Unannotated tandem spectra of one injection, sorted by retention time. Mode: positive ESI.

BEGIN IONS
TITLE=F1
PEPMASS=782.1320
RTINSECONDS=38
144.0810 999
622.0290 184
145.0843 128
161.1082 88
623.0365 33
END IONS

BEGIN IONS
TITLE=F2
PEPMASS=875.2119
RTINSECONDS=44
585.1373 999
586.1317 314
295.0547 120
313.0728 58
234.0587 57
587.1465 57
129.0984 50
433.0704 45
518.0347 44
275.0506 42
481.0238 42
257.0430 39
582.6216 37
571.1055 36
283.0667 34
312.6891 34
291.0760 33
772.6249 33
END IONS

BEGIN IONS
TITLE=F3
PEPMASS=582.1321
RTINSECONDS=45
257.0458 999
433.0891 725
295.0580 594
431.0782 497
287.0560 423
147.0453 417
297.0393 371
231.0666 368
189.0555 348
409.0923 321
313.0730 312
151.0375 302
163.0412 302
139.0382 292
273.0775 277
247.0591 273
127.0413 250
259.0593 249
END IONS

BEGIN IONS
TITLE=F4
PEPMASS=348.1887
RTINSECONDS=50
123.0456 999
222.1136 864
293.1858 304
165.0557 228
202.1018 183
107.0495 155
119.0506 114
294.1916 98
139.0458 95
223.1194 84
137.0581 79
124.0437 78
135.0440 74
99.0435 73
247.9317 73
215.0352 70
146.9955 68
123.0233 64
END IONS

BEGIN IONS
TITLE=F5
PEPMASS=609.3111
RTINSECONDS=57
609.3071 999
303.0523 149
123.0470 72
251.9766 55
199.0879 54
361.9471 48
136.0793 44
355.1078 44
398.2677 43
490.9864 43
493.2418 42
420.0005 40
293.8128 40
534.1689 40
126.0869 39
481.2415 39
463.7841 38
END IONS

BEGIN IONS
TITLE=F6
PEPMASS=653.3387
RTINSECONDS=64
653.3367 999
622.0234 129
625.2008 63
445.1394 58
557.2326 55
315.0291 55
512.6744 54
331.0378 53
216.1178 50
263.9680 47
357.2057 47
465.1153 47
611.0695 47
END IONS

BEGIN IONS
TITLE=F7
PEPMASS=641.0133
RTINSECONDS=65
602.0197 999
222.1139 324
639.3414 274
293.1859 212
637.9698 211
603.0306 136
563.0134 129
582.0255 129
562.0119 114
621.3303 108
291.1753 100
455.9884 97
638.3428 95
223.1115 80
441.2608 79
485.0069 79
307.9571 78
82.0269 74
END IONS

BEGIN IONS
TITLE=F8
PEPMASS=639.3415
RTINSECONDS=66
222.1125 999
602.0225 830
639.3373 511
293.1909 474
219.1498 348
603.0246 175
582.0316 126
191.1517 119
220.1556 116
440.2552 95
123.0434 92
439.2750 88
457.2968 88
166.0875 85
223.1155 80
191.9606 75
537.9977 74
512.2731 66
END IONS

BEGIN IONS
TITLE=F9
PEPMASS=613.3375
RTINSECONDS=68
613.3414 999
321.1824 36
495.0035 35
273.8669 30
355.1069 30
265.0811 30
550.2238 30
235.1479 29
590.9726 29
141.1096 29
171.1088 29
483.0538 28
462.0229 28
492.9350 27
372.7754 27
403.7437 27
417.3458 27
END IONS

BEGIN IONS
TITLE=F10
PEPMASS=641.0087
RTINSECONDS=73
602.0254 999
222.1149 417
639.3355 244
293.1842 205
219.1429 162
582.0116 146
540.0029 126
603.0234 114
518.0027 99
223.1183 80
542.0012 79
562.0133 77
637.9781 76
291.1747 76
455.9914 72
457.2771 67
367.9529 64
454.2822 63
END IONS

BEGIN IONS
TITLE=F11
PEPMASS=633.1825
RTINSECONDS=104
633.1735 999
331.1014 187
312.0453 87
332.0963 78
245.0454 74
599.0805 65
259.0753 63
177.0593 60
308.0619 59
329.1194 59
444.7736 59
120.0777 58
173.0833 55
227.1068 55
325.0634 55
376.9916 53
END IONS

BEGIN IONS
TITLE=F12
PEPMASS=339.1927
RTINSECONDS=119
164.0709 999
136.0751 540
165.0736 164
182.0806 95
108.0447 79
152.0688 67
313.2056 58
98.9763 53
311.1867 49
267.0772 47
301.1553 43
184.0748 41
167.0363 40
174.0515 40
188.0701 40
203.1283 40
153.9611 40
146.1011 39
END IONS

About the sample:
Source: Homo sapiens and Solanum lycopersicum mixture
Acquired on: maXis
This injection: material: mixture of human serum (NIST SRM 1950), human fecal extracts and tomato seedling extract; serum percent: 0; extract: 70/30 methanol/water, SPE Oasis HLB
Title: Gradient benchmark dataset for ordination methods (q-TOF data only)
